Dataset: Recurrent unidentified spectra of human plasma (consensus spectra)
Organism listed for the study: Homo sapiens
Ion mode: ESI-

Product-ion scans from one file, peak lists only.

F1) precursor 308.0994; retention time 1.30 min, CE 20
 Product m/z    Intensity
     128.035          100
     129.038            4

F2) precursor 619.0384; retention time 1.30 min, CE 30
 Product m/z    Intensity
     191.019          100
     427.010           20
     323.000           14
     111.008            9
     409.000            4
     192.023            4
     234.983            4
     218.988            3
     347.000            2
     260.999            2
     173.009            2
     428.014            2
     236.999            1
     365.010            1

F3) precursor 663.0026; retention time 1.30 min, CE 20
 Product m/z    Intensity
     191.019          100
     448.992            9
     111.008            7
     470.974            7
     192.022            4
     173.008            1

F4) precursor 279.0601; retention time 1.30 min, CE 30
 Product m/z    Intensity
     128.035          100
     129.038            5
     151.026            3

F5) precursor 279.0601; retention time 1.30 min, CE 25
 Product m/z    Intensity
     128.035          100
     129.038            4
     151.026            4
     279.060            2

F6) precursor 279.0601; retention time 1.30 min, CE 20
 Product m/z    Intensity
     128.035          100
     279.060           12
     129.038            5
     151.026            3

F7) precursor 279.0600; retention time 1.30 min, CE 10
 Product m/z    Intensity
     279.060          100
     128.035           38
     151.026            6
     129.038            1

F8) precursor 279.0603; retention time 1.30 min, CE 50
 Product m/z    Intensity
     128.035          100
     129.038            5
     151.026            4
     108.020            1

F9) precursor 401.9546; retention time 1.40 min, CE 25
 Product m/z    Intensity
     343.995          100
     300.005           40
     256.015           11
     344.997           10
     212.025            4
     301.008            4
      92.928            3
     227.984            2
     341.999            2
     286.996            2
     160.842            2
     274.026            1
      94.925            1
     212.000            1
     184.941            1
     180.066            1
     240.022            1

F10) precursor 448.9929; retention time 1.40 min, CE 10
 Product m/z    Intensity
     448.992          100
     344.981            4
     386.992            1

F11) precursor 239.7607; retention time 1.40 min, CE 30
 Product m/z    Intensity
     160.842          100
     158.847            6
     239.760            4
     161.842            2
     126.905            2

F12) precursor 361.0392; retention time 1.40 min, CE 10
 Product m/z    Intensity
     191.019          100
     361.038           99
     192.023            5
     147.029            3
     343.028            2
     111.008            2
     213.001            1
     316.957            1
     292.942            1
     273.942            1

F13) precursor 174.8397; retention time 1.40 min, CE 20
 Product m/z    Intensity
     174.839          100
     157.062            1
     131.082            1

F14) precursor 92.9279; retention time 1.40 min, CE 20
 Product m/z    Intensity
      92.928          100
      90.904            1
      65.014            1

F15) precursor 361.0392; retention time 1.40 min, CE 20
 Product m/z    Intensity
     191.019          100
     111.008           11
     192.023            5
     147.029            5
     234.953            3
     292.942            3
     361.039            3
     274.946            3
     316.956            2
     173.009            2
      87.008            2
     213.001            1
     169.011            1
     248.952            1
     167.952            1

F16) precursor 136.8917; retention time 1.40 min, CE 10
 Product m/z    Intensity
     136.891          100
      93.034            1
     108.937            1
      99.926            1

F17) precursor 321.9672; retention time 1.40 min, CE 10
 Product m/z    Intensity
     285.989          100
     321.966           38
     286.992            7
     195.811            7
     199.805            5
     164.836            5
     232.954            4
      94.925            4
      78.919            4
     286.925            4
     162.839            3
     201.801            3
      92.928            3
     264.968            3
     264.781            3
     285.909            2
     283.735            2
     102.956            2
     283.993            2
     285.732            2
     206.938            2
     188.964            2

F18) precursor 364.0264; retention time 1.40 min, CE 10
 Product m/z    Intensity
     364.026          100
     191.019           27
     260.015           15
     347.109           13
     245.077           11
     321.130            8
     213.001            6
     185.056            5
     227.067            4
     274.069            4
     275.901            3
     280.989            2
     202.048            2
     302.025            2
     238.033            2
     260.878            1
     160.841            1

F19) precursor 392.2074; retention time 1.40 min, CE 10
 Product m/z    Intensity
     392.206          100

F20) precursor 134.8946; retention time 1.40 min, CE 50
 Product m/z    Intensity
      99.925          100
     134.894           24
     100.926            3
      97.931            2
      92.025            1
      89.024            1

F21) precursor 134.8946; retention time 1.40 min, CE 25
 Product m/z    Intensity
     134.894          100
      89.024            7
      99.925            4
      92.025            1
      75.008            1

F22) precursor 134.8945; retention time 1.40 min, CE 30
 Product m/z    Intensity
     134.894          100
      99.925           11
      89.024            5
      92.025            1

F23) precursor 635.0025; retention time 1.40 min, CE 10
 Product m/z    Intensity
     442.975          100
     443.979            9
     635.002            3
     191.019            1

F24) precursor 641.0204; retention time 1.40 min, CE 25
 Product m/z    Intensity
     448.992          100
     344.981           46
     449.996            9
     386.992            8
     315.007            5
     274.976            3
     345.985            3
     191.019            2
     388.971            1
     282.981            1
     300.991            1

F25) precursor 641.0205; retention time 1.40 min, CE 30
 Product m/z    Intensity
     344.981          100
     448.992           54
     386.992           12
     315.007           11
     274.976            7
     300.991            6
     345.985            6
     282.981            6
     449.996            5
     240.970            4
     191.019            4
     343.002            2
     388.971            1
     230.986            1
     218.988            1
     234.983            1

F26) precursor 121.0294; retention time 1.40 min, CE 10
 Product m/z    Intensity
     121.029          100
      61.988            1

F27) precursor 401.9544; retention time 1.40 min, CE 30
 Product m/z    Intensity
     343.995          100
     300.005           94
     256.015           46
     212.025           21
     227.984           11
     344.998           10
     301.008            8
     274.026            7
     184.942            7
      92.928            7
     245.994            6
     160.842            5
     286.997            5
     180.066            4
      94.925            4
     162.839            4
     112.041            4
     212.000            4
     257.018            3
     298.009            2
     168.010            2
     271.973            2

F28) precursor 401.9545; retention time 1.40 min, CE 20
 Product m/z    Intensity
     343.995          100
     300.005           12
     344.997           10
     341.999            2
      92.928            2
     256.015            2
     286.997            2
     212.000            1
     160.842            1
     365.931            1

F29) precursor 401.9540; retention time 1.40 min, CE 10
 Product m/z    Intensity
     343.994          100
     401.953           18
     344.997           10
     341.999            2

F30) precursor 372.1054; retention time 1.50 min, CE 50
 Product m/z    Intensity
     128.035          100
     129.038            4
     126.905            4
     162.839            1
